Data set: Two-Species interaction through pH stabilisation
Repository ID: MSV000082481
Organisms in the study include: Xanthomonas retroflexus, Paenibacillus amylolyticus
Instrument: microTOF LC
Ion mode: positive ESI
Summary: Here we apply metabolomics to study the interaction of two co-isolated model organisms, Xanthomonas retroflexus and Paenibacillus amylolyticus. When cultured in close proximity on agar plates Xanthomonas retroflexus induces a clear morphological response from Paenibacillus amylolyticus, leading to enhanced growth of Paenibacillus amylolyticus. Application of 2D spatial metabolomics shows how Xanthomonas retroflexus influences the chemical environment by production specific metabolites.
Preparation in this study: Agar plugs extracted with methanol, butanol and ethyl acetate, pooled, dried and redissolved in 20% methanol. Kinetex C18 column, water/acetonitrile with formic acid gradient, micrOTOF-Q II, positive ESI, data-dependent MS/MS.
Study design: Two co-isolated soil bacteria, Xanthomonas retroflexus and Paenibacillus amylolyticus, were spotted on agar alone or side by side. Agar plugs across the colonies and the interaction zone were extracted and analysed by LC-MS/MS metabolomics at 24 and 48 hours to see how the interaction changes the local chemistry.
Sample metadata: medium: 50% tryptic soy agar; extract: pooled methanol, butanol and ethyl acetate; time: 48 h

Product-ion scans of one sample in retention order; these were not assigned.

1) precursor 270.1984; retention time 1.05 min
++++ (>50%): 211.146 | +++ (15-50%): 183.151 | ++ (4-15%): 98.058,110.058,113.107,138.129,141.102,166.125,184.150,212.150,270.196 | + (<4%): 253.171

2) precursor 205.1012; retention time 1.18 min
++++ (>50%): 118.067,143.074 | +++ (15-50%): 115.055,117.060,130.065,132.082,142.067,144.081,146.062,170.060 | ++ (4-15%): 91.054,119.071,145.085,159.094,160.076,188.072 | + (<4%): 128.055

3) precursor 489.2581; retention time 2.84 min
++++ (>50%): 245.132 | +++ (15-50%): 246.132 | ++ (4-15%): 120.083,154.077,171.077,217.136,229.114,233.129

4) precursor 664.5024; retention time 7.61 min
++++ (>50%): 523.474,524.479 | ++ (4-15%): 95.086,268.266,299.263,521.456,525.475

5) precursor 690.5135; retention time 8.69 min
++++ (>50%): 549.487 | +++ (15-50%): 550.491 | ++ (4-15%): 95.084,233.231,237.223,268.268,294.285,325.277,523.466,547.472,548.474,551.492 | + (<4%): 121.102

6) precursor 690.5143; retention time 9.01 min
++++ (>50%): 549.488 | +++ (15-50%): 550.491 | ++ (4-15%): 109.100,135.118,164.010,237.226,251.240,268.265,280.270,294.283,299.256,523.472,547.474,548.475,551.495

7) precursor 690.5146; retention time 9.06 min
++++ (>50%): 549.487 | +++ (15-50%): 550.491 | ++ (4-15%): 233.227,237.222,251.238,268.264,299.255,325.279,523.474,547.471,548.475,551.498 | + (<4%): 280.263,294.281

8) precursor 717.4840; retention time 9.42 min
++++ (>50%): 195.004 | +++ (15-50%): 523.469,575.502,576.501 | ++ (4-15%): 121.104,184.075,275.201,299.261,331.226,524.474,535.472,547.467,549.495,573.452,574.453,577.516

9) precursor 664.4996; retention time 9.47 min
++++ (>50%): 523.471 | +++ (15-50%): 524.476 | ++ (4-15%): 225.224,268.267,299.260,521.454,525.477 | + (<4%): 109.102,123.119,207.215,269.270,300.265

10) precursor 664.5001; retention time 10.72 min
++++ (>50%): 523.470 | +++ (15-50%): 524.475 | ++ (4-15%): 225.221,268.266,299.260,521.454,525.478 | + (<4%): 95.085,109.104,123.119,137.135,207.213,269.269,300.266,359.024,522.458

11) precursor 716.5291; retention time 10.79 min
++++ (>50%): 195.005,575.502 | +++ (15-50%): 576.506 | ++ (4-15%): 121.103,237.220,251.238,294.277,308.293,311.262,325.274,523.468,524.472,577.508

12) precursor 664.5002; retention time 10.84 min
++++ (>50%): 523.471 | +++ (15-50%): 521.454,524.476 | ++ (4-15%): 225.224,268.264,299.257,522.458,525.476 | + (<4%): 95.085,109.101,123.116,207.212,300.264
